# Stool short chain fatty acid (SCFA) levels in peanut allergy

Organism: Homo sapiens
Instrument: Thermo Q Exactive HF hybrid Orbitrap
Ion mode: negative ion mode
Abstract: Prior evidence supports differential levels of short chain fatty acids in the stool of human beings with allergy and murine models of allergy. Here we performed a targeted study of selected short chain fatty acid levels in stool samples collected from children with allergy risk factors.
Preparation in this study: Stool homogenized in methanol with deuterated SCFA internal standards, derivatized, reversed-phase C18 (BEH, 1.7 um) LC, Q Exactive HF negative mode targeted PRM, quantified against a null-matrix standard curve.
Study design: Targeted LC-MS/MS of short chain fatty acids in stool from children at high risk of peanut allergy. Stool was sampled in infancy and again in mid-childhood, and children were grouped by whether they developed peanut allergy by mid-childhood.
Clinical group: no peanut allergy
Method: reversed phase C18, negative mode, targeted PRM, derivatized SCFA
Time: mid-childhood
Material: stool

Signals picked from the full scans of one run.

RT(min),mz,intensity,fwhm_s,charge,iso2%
10.33,443.8661,6.4e3,1,-,-
10.34,163.9407,8.2e3,4,-,-
10.34,397.0506,7.4e3,2,-,-
10.34,199.1336,1.5e4,12,-,-
10.34,234.9342,9.3e3,10,-,-
10.34,433.0321,8.1e3,2,-,-
10.35,215.0512,3.0e4,6,-,-
10.35,173.1177,1.7e4,6,-,-
10.35,392.9998,9.0e3,13,-,-
10.35,169.0076,8.3e3,2,-,-
10.35,204.9891,8.2e3,7,-,-
10.35,155.8734,7.6e3,2,-,-
10.35,459.0478,9.2e3,4,-,-
10.35,249.9640,7.4e3,4,-,-
10.35,343.8676,1.2e4,16,-,-
10.35,281.0421,9.3e3,10,-,-
10.35,232.9351,7.9e3,3,-,-
10.35,361.0139,7.9e3,2,-,-
10.35,331.0385,7.7e3,2,-,-
10.36,311.8338,8.7e3,4,-,-
10.36,330.8996,8.5e3,6,-,-
10.36,361.0497,6.9e3,6,-,-
10.36,406.0207,8.0e3,2,-,-
10.37,217.1444,2.3e4,9,-,-
10.37,306.9867,1.0e4,11,-,-
10.37,287.9058,7.8e3,2,-,-
10.37,243.9471,6.7e3,3,-,-
10.37,286.9764,1.8e4,23,-,-
10.37,235.9905,1.7e4,7,-,-
10.37,327.9743,8.7e3,3,-,-
10.37,457.0323,8.3e3,5,-,-
10.37,366.9839,7.9e3,8,-,-
10.37,463.0031,7.9e3,7,-,-
10.37,188.8872,7.8e3,3,-,-
10.37,463.0401,6.0e3,3,-,-
10.38,313.1650,9.3e3,2,-,-
10.38,187.9414,7.0e3,3,-,-
10.38,356.9796,1.3e4,18,-,-
10.38,497.0250,8.6e3,3,-,-
10.38,286.9926,6.8e3,4,-,-
10.38,305.0075,2.2e4,23,-,-
10.38,230.9886,8.1e3,9,-,-
10.38,172.8296,7.6e3,5,-,-
10.38,259.8562,6.1e3,2,-,-
10.39,409.0309,9.9e3,24,-,-
10.39,312.9907,8.5e3,5,-,-
10.39,367.0240,7.9e3,3,-,-
10.39,260.9804,7.5e3,3,-,-
10.39,219.0084,6.6e3,2,-,-
10.39,311.0136,3.0e4,33,-,-
10.39,420.1685,1.7e4,3,-,-
10.40,314.1151,1.8e4,3,-,-
10.40,299.0120,7.5e3,5,-,-
10.40,293.0033,1.1e4,4,-,-
10.40,446.9067,1.1e4,13,-,-
10.40,329.0229,8.7e3,3,-,-
10.40,409.0510,8.5e3,36,-,-
10.40,327.0279,8.2e3,3,-,-
10.41,392.9997,8.7e3,5,-,-
10.41,485.0253,8.2e3,3,-,-
10.41,459.0480,7.2e3,1,-,-
10.41,242.9895,7.2e3,3,-,-
10.41,399.0464,6.4e3,2,-,-
10.41,329.0434,9.4e3,16,-,-
10.41,196.9466,8.8e3,15,-,-
10.41,230.9089,7.7e3,3,-,-
10.41,413.0418,7.6e3,3,-,-
10.41,449.0436,7.1e3,2,-,-
10.42,331.0590,7.9e3,3,-,-
10.42,407.0151,7.2e3,2,-,-
10.42,180.9230,7.1e3,2,-,-
10.42,322.9775,1.3e4,8,-,-
10.42,377.0448,9.2e3,9,-,-
10.42,443.8660,7.6e3,2,-,-
10.42,174.9970,8.9e3,6,-,-
10.42,185.0273,7.6e3,5,-,-
10.43,235.8612,1.7e4,5,-,-
10.43,484.2209,1.3e4,2,-,-
10.43,186.9983,8.7e3,3,-,-
10.43,271.0378,8.4e3,17,-,-
10.43,174.9144,6.6e3,3,-,-
10.43,250.8877,1.1e4,26,-,-
10.43,248.9997,8.8e3,4,-,-
10.43,279.0265,7.6e3,3,-,-
10.44,365.0446,1.1e4,56,-,-
10.44,159.8931,1.0e4,6,-,-
10.44,356.8311,9.0e3,15,-,-
10.44,313.1650,7.1e3,4,-,-
10.44,269.0021,7.0e3,5,-,-
10.45,463.0032,9.0e3,4,-,-
10.45,207.0048,1.0e4,11,-,-
10.46,235.9905,1.7e4,4,-,-
10.46,234.9343,7.6e3,3,-,-
10.46,287.0164,8.4e3,4,-,-
10.46,327.1807,7.8e3,4,-,-
10.46,230.9090,7.8e3,3,-,-
10.46,245.0048,7.5e3,3,-,-
10.46,159.9811,7.2e3,2,-,-
10.47,457.0323,7.6e3,3,-,-
10.47,187.8883,7.3e3,3,-,-
10.47,160.8920,7.3e3,3,-,-
10.48,212.9972,8.6e3,2,-,-
10.48,342.9839,8.5e3,5,-,-
10.48,345.0385,1.0e4,7,-,-
10.48,368.8901,9.5e3,14,-,-
10.48,248.9796,6.8e3,3,-,-
10.48,169.0076,9.2e3,5,-,-
10.48,230.9890,8.8e3,3,-,-
10.48,166.0139,8.4e3,3,-,-
10.48,232.9352,8.1e3,8,-,-
10.49,327.0083,1.3e4,27,-,-
10.49,365.0447,1.1e4,12,-,-
10.49,174.9982,8.9e3,3,-,-
10.49,373.0451,8.8e3,2,-,-
10.49,425.0061,8.0e3,3,-,-
10.49,298.0015,7.1e3,2,-,-
10.49,174.9145,6.7e3,2,-,-
10.50,211.0185,1.0e4,17,-,-
10.50,250.8878,9.7e3,3,-,-
10.50,467.0343,8.3e3,3,-,-
10.50,279.0266,7.5e3,3,-,-
10.51,366.9840,9.7e3,11,-,-
10.51,458.9899,8.8e3,5,-,-
10.51,267.9091,8.1e3,5,-,-
10.51,212.9972,7.8e3,2,-,-
10.51,221.1183,1.1e4,2,-,-
10.51,459.0480,8.7e3,4,-,-
10.51,451.0230,7.4e3,3,-,-
10.52,289.1062,1.3e4,4,-,-
10.52,289.0326,9.1e3,2,-,-
10.52,392.9999,8.5e3,2,-,-
10.52,217.0092,8.5e3,2,-,-
10.52,215.0512,7.5e3,3,-,-
10.52,185.0027,6.5e3,2,-,-
10.52,188.8872,8.2e3,8,-,-
10.52,375.0294,8.1e3,4,-,-
10.52,481.0299,7.7e3,4,-,-
10.52,397.0509,6.8e3,2,-,-
10.52,245.0047,8.3e3,3,-,-
10.52,443.8661,6.6e3,2,-,-
10.53,248.0801,1.1e4,22,-,-
10.53,291.0275,1.0e4,16,-,-
10.53,356.9797,9.5e3,3,-,-
10.53,166.9262,7.9e3,1,-,-
10.53,330.8997,7.7e3,9,-,-
10.53,166.0139,9.4e3,6,-,-
10.54,235.9906,1.7e4,5,-,-
10.54,282.9501,1.0e4,3,-,-
10.54,203.0135,9.3e3,6,-,-
10.54,361.0126,9.2e3,3,-,-
10.54,304.9151,9.0e3,8,-,-
10.54,187.8884,7.3e3,6,-,-
10.54,457.1851,1.1e4,2,-,-
10.55,241.8922,9.5e3,6,-,-
10.55,331.0387,9.0e3,6,-,-
10.55,273.9187,8.5e3,3,-,-
10.55,220.9842,2.3e4,8,-,-
10.55,301.0279,8.4e3,2,-,-
10.55,234.9343,7.5e3,4,-,-
10.55,331.0591,7.0e3,4,-,-
10.55,313.1650,8.5e3,4,-,-
10.55,421.0317,7.5e3,2,-,-
10.56,312.9925,9.4e3,5,-,-
10.56,281.0420,8.7e3,3,-,-
10.56,234.9119,8.2e3,4,-,-
10.56,228.9029,8.9e3,4,-,-
10.56,250.8877,8.7e3,9,-,-
10.56,477.0184,8.3e3,2,-,-
10.57,475.0228,1.3e4,25,-,-
10.57,369.1575,8.2e3,2,-,-
10.57,229.8743,7.7e3,3,-,-
10.57,372.1762,2.8e4,4,-,-
10.58,270.0889,1.2e4,2,-,-
10.58,174.9981,1.2e4,13,-,-
10.58,417.0375,1.0e4,33,-,-
10.58,186.9984,9.4e3,3,-,-
10.58,237.9249,9.4e3,7,-,-
10.58,344.0072,8.9e3,9,-,-
10.58,174.9145,7.3e3,2,-,-
10.58,351.1244,2.5e4,3,-,-
10.58,290.1978,2.2e4,8,-,-
10.58,258.9812,1.4e4,19,-,-
10.58,193.9318,1.2e4,23,-,-
10.58,362.9704,1.0e4,3,-,-
10.58,172.8297,8.7e3,5,-,-
10.59,305.1188,1.3e4,3,-,-
10.59,257.0256,8.5e3,2,-,-
10.59,304.9149,8.3e3,2,-,-
10.59,442.8946,1.0e4,12,-,-
10.59,236.9791,8.3e3,2,-,-
10.59,451.0229,8.3e3,3,-,-
10.59,379.0046,8.1e3,2,-,-
10.59,203.0135,8.0e3,1,-,-
10.59,289.0080,7.9e3,3,-,-
10.59,289.0326,7.8e3,3,-,-
10.59,311.8340,8.1e3,6,-,-
10.60,178.9932,2.3e4,8,-,-
10.60,248.9795,1.1e4,6,-,-
10.60,322.9980,1.1e4,2,-,-
10.60,346.9982,6.7e3,2,-,-
